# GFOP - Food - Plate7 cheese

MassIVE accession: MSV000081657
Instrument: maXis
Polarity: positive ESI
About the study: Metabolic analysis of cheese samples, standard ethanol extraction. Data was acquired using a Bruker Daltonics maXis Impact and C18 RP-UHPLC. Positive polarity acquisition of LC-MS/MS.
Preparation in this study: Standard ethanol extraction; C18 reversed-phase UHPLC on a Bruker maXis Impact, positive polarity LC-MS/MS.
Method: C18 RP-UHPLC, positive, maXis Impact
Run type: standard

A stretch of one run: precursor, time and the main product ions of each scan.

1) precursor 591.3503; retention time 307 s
[
117.0688=3
233.1323=14
278.1901=100
279.1923=17
280.1966=2
]

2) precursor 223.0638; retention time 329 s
[
158.9702=21
176.9806=57
191.0035=26
194.9935=23
207.0340=47
209.0138=100
]

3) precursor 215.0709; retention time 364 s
[
56.9676=11
100.9918=10
184.1129=89
185.1201=14
196.1144=9
212.1064=100
]

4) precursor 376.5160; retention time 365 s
[
268.0967=44
269.0993=13
286.1111=4
308.0954=4
314.0841=5
316.0843=7
322.1138=6
328.1033=10
333.1089=6
334.0988=6
336.1208=100
337.1240=22
338.1224=5
342.1152=6
348.0850=5
]

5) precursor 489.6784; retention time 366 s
[
268.0970=28
269.0996=5
286.1083=2
305.0824=4
314.0863=24
315.0900=2
316.0854=4
319.0975=12
328.1021=49
329.1046=5
333.1136=32
334.1010=7
342.1177=100
343.1203=10
344.1145=2
378.0863=3
388.1073=7
489.6787=8
]

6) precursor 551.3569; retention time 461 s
[
551.2839=5
551.3566=100
]

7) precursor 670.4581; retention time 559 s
[
667.4066=6
670.4564=100
]

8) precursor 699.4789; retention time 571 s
[
175.1354=4
184.0755=8
699.4803=100
]

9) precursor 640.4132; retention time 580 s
[
171.0152=6
391.3055=5
617.4016=7
617.9092=6
640.4116=100
]

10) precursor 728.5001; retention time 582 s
[
184.0738=18
339.2931=3
728.5016=100
]

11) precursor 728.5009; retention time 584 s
[
184.0746=7
725.8367=2
728.4997=100
]

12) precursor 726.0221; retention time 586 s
[
184.0723=100
337.1056=41
389.2481=42
563.3873=43
]

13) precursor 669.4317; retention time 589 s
[
184.0746=4
622.0306=4
646.3359=3
646.4332=6
646.9322=6
667.4045=12
669.4286=100
]

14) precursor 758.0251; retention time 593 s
[
117.0926=5
184.0737=100
184.8905=3
185.0767=4
755.4611=9
756.4672=5
758.0242=73
]

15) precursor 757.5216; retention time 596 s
[
125.0040=2
157.1016=3
184.0730=45
185.0772=2
389.2546=1
447.2775=1
505.3313=2
563.3852=2
755.4628=5
757.5210=100
]

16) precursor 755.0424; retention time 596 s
[
117.0935=10
184.0397=9
184.0746=100
291.2267=10
361.2726=10
447.2861=12
505.3341=10
563.3812=11
621.4244=9
679.4639=9
]

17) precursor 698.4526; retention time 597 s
[
675.4526=10
675.9557=5
676.4487=5
698.4538=100
]

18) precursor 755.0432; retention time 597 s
[
117.0902=10
175.1338=10
184.0740=100
186.1282=11
361.2810=11
505.3378=8
621.4160=13
]

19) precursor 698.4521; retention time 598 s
[
87.0434=4
675.4484=6
675.9535=4
676.4534=5
698.4545=100
]

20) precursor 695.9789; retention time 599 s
[
87.0450=42
675.4507=100
675.9542=100
676.4523=42
]

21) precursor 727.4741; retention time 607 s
[
184.0744=7
704.4741=5
704.9675=4
727.4731=100
]

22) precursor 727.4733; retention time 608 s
[
87.0463=2
184.0734=6
337.2749=3
533.3239=2
588.5608=2
591.3746=2
704.4691=6
704.9720=5
705.4733=2
727.4745=100
]

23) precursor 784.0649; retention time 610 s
[
117.0931=2
184.0735=100
185.0761=2
389.2521=3
603.5465=2
]

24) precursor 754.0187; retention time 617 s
[
184.0753=100
361.2762=23
475.2929=16
733.4910=18
733.9820=16
]

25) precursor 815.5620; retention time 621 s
[
184.0738=100
185.0768=6
813.6890=4
815.5622=58
]

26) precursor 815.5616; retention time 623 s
[
184.0739=100
185.0771=7
813.6837=3
815.5626=45
]

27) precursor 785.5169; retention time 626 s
[
184.0736=100
185.0769=5
603.5377=2
762.5104=3
785.5179=77
]

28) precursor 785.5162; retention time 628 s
[
87.0457=2
184.0738=81
185.0778=5
417.2489=2
475.2892=3
533.3102=2
603.5389=2
762.5102=2
763.0174=2
785.5156=100
]

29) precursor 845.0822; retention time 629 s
[
184.0723=9
185.0827=2
186.1255=3
843.4493=2
843.5679=8
845.0858=100
]

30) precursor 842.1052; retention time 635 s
[
99.0823=63
117.0885=40
184.0747=68
186.1263=100
244.1717=53
389.2574=63
447.2919=53
505.3466=44
563.3820=63
564.3903=41
621.4192=64
679.4581=42
737.5076=40
795.5336=40
]

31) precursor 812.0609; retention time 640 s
[
184.0739=100
185.0754=8
791.5387=2
]

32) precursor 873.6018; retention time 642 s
[
117.0955=2
157.1022=2
157.1230=2
184.0757=4
563.3852=3
679.4639=2
869.7678=4
870.7502=2
873.6032=100
]

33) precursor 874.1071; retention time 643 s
[
157.1059=1
175.1351=2
184.0744=3
448.2937=2
505.3362=3
563.3803=2
621.4164=2
679.4742=2
737.5060=2
871.7469=2
872.5895=8
874.1074=100
]

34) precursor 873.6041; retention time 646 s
[
117.0912=2
157.1238=1
175.1305=1
186.1247=1
215.1463=1
233.1762=1
244.1644=1
273.1853=1
313.1970=1
331.2118=1
389.2544=1
447.2964=2
505.3323=1
563.3851=2
621.4181=2
622.4268=1
679.4662=1
737.5085=1
795.5466=1
853.5844=1
870.7602=1
873.6033=100
]

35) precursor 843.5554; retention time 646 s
[
87.0456=3
99.0787=1
184.0722=4
200.1235=2
359.2083=2
417.2469=3
475.2862=1
533.3296=3
591.3652=2
649.4134=2
707.4579=1
765.4934=2
820.5598=1
821.0554=2
823.5419=1
824.5369=1
843.5587=100
]

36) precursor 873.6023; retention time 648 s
[
186.1217=1
233.1750=1
313.1952=1
331.2060=1
389.2687=1
390.2574=1
429.2852=1
447.2946=1
505.3467=1
506.3439=1
563.3829=1
621.4245=1
622.4186=1
679.4520=1
680.4679=1
737.5035=1
843.5567=1
844.0705=1
853.5981=1
869.7543=1
870.7242=1
873.6050=100
]

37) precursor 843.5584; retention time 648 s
[
87.0426=3
184.0747=1
200.1232=2
203.1256=1
417.2459=2
475.2930=2
533.3310=2
591.3724=2
649.4200=2
650.4199=1
707.4515=2
765.4932=1
820.5567=1
821.0486=1
822.0676=1
823.5526=1
824.5294=1
841.0850=1
843.5579=100
]

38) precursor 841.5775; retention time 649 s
[
184.0739=75
359.2054=35
417.2463=100
475.2926=65
533.3225=41
591.3719=74
649.4144=55
707.4673=43
820.5336=57
821.0607=93
821.5479=44
]

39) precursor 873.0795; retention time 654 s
[
184.0720=2
475.2917=2
591.3823=2
649.4149=3
707.4621=2
869.7686=5
870.7341=3
873.0818=100
]

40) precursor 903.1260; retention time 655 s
[
115.0759=2
117.0902=3
447.2967=2
603.5353=5
605.5507=4
621.4116=2
679.4575=2
872.5903=2
901.6169=17
903.1257=100
]

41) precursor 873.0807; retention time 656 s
[
87.0464=1
184.0742=2
200.1226=2
203.1258=1
417.2527=1
475.2924=2
533.3309=3
591.3710=2
592.3710=1
707.4160=1
708.4584=1
765.4996=1
823.5374=2
824.5365=1
849.5823=1
850.0687=2
869.7480=1
870.1080=1
870.6010=1
870.7585=1
871.0901=1
873.0797=100
]

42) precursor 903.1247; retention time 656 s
[
157.1212=1
186.1180=1
447.2993=2
505.3297=1
547.4703=1
563.3797=2
605.5516=1
679.4636=2
680.4628=1
737.5115=1
872.5919=1
873.0738=1
900.6295=1
901.6136=11
903.1253=100
]

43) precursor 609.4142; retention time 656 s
[
310.3203=3
609.4143=100
]

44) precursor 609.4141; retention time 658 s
[
310.3140=3
609.4148=100
]

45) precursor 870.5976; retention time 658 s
[
87.0456=50
99.0825=39
184.0698=32
203.1288=52
229.1426=45
417.2461=91
475.2855=99
533.3293=100
591.3749=76
649.4125=55
707.4550=95
708.4620=33
765.4949=66
823.5408=68
849.5781=54
850.0791=38
]

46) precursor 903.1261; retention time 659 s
[
117.0905=1
184.0773=1
186.1260=1
215.1459=1
233.1748=1
389.2566=2
447.2951=2
487.3285=1
505.3363=1
506.3455=1
563.3723=2
603.5342=1
621.4195=1
622.4275=1
679.4597=2
737.5148=1
738.4987=1
796.5482=1
872.5709=1
873.5933=1
901.6104=5
903.1277=100
]

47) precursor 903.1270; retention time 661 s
[
117.0890=1
157.0994=1
157.1250=1
175.1322=1
389.2496=1
447.2988=1
505.3349=1
563.3774=1
603.5396=1
604.5397=1
606.5538=1
621.4171=2
679.4656=1
737.5111=1
738.5093=1
795.5437=1
843.7391=1
853.5834=1
873.5903=1
900.6559=1
901.6096=5
903.1271=100
]

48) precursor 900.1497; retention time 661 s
[
87.0451=42
99.0808=51
157.1029=70
186.1236=69
233.1753=57
244.1625=44
273.1851=41
447.2910=80
505.3387=81
547.4762=48
563.3856=61
603.5300=89
621.4128=66
677.4375=51
679.4681=100
737.5031=87
795.5383=56
814.5402=41
853.5994=48
873.0666=42
896.7335=47
897.7556=71
]

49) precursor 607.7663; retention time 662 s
[
282.3171=100
496.3359=62
604.5534=60
]

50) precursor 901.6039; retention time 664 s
[
117.0946=3
186.1214=2
389.2642=2
417.2434=2
475.2935=3
533.3339=2
603.5421=2
649.4150=3
765.4958=3
898.7438=2
899.6296=3
901.5988=100
]

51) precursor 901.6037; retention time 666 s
[
87.0452=2
99.0805=2
117.0908=1
157.1065=1
157.1228=2
229.1393=2
261.1723=1
417.2484=1
475.2857=3
533.3321=1
591.3679=1
603.5278=1
605.5490=1
649.4170=3
707.4601=1
708.4597=1
765.4997=2
879.1079=1
879.6052=1
899.1251=2
899.6220=2
901.5979=100
]

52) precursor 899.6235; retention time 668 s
[
87.0453=55
99.0785=53
157.1239=59
200.1173=49
417.2456=65
475.2939=88
533.3325=85
534.3318=41
591.3730=56
603.5417=35
649.4186=68
650.4261=49
707.4632=90
765.5056=50
766.5031=47
823.5457=73
879.1010=67
879.5970=35
881.5854=33
896.7614=36
897.7476=100
899.6161=58
]

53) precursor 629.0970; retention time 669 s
[
438.2935=3
621.4232=3
629.0958=100
]

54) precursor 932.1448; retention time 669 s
[
117.0932=2
157.1074=2
175.1335=2
389.2600=1
505.3508=2
901.6052=5
902.0800=2
902.5948=2
930.6340=12
932.1470=100
]

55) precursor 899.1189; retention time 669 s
[
87.0452=63
157.1237=81
200.1233=50
417.2484=77
475.2891=58
533.3290=89
534.3376=47
591.3683=61
603.5331=36
605.5588=40
649.4136=100
707.4603=77
765.5098=46
823.5403=71
879.0831=41
896.7574=37
]

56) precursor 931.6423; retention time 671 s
[
99.0826=1
117.0918=2
157.1074=1
175.1367=1
389.2492=1
447.2958=1
563.3797=2
564.3748=1
577.5226=1
621.4229=2
679.4645=2
680.4809=1
737.5087=1
795.5469=2
853.5951=1
869.7789=1
901.5958=1
911.6538=1
929.6750=1
931.6451=100
]

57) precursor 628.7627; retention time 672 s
[
175.1382=1
351.2209=2
389.2559=2
447.3008=3
467.3140=1
496.3318=1
496.8358=1
505.3405=1
525.3450=1
585.5198=1
628.7609=100
]

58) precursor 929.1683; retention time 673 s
[
99.0804=38
117.0910=38
177.1180=23
233.1764=24
273.1817=35
291.2189=26
389.2547=31
447.2949=31
505.3373=62
506.3346=23
563.3723=24
621.4262=76
622.4202=39
679.4563=100
680.4600=32
737.5036=24
738.5213=27
795.5424=49
853.5912=34
869.7557=42
870.7703=43
929.1767=29
]

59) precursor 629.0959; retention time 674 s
[
351.2267=1
389.2484=1
409.2641=2
438.2856=3
621.4152=2
629.0963=100
]

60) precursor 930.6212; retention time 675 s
[
99.0819=2
115.0759=4
157.1222=2
175.1346=2
200.1229=2
233.1749=2
389.2452=2
417.2491=2
447.2919=2
505.3305=2
533.3290=3
563.3864=2
591.3712=2
621.4064=3
649.4149=2
679.4718=3
737.5111=2
738.5109=2
765.4980=3
795.5411=3
853.5888=2
930.6213=100
]

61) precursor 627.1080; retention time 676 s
[
447.2960=41
505.3493=19
525.3463=23
563.3743=25
621.4124=28
623.3878=34
624.0410=100
624.3766=35
625.3098=20
625.3864=19
]

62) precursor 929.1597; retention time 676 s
[
117.0928=79
200.1196=47
389.2528=76
417.2381=49
417.2597=70
447.2923=61
475.2918=55
505.3312=70
531.3023=46
533.3372=73
591.3739=47
621.4252=74
649.4166=54
679.4639=100
707.4246=51
737.5056=47
765.4968=73
795.5494=59
823.5351=59
843.5646=41
869.7582=70
882.5568=42
]

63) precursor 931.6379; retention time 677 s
[
87.0464=1
157.1232=2
233.1727=1
417.2449=2
475.2897=2
505.3428=1
533.3298=2
563.3817=1
621.4109=1
649.4190=2
679.4612=1
707.4600=1
765.5048=1
795.5513=1
796.5480=1
823.5489=1
869.7595=1
870.7708=1
928.6436=2
929.1440=1
929.6330=1
931.6335=100
]
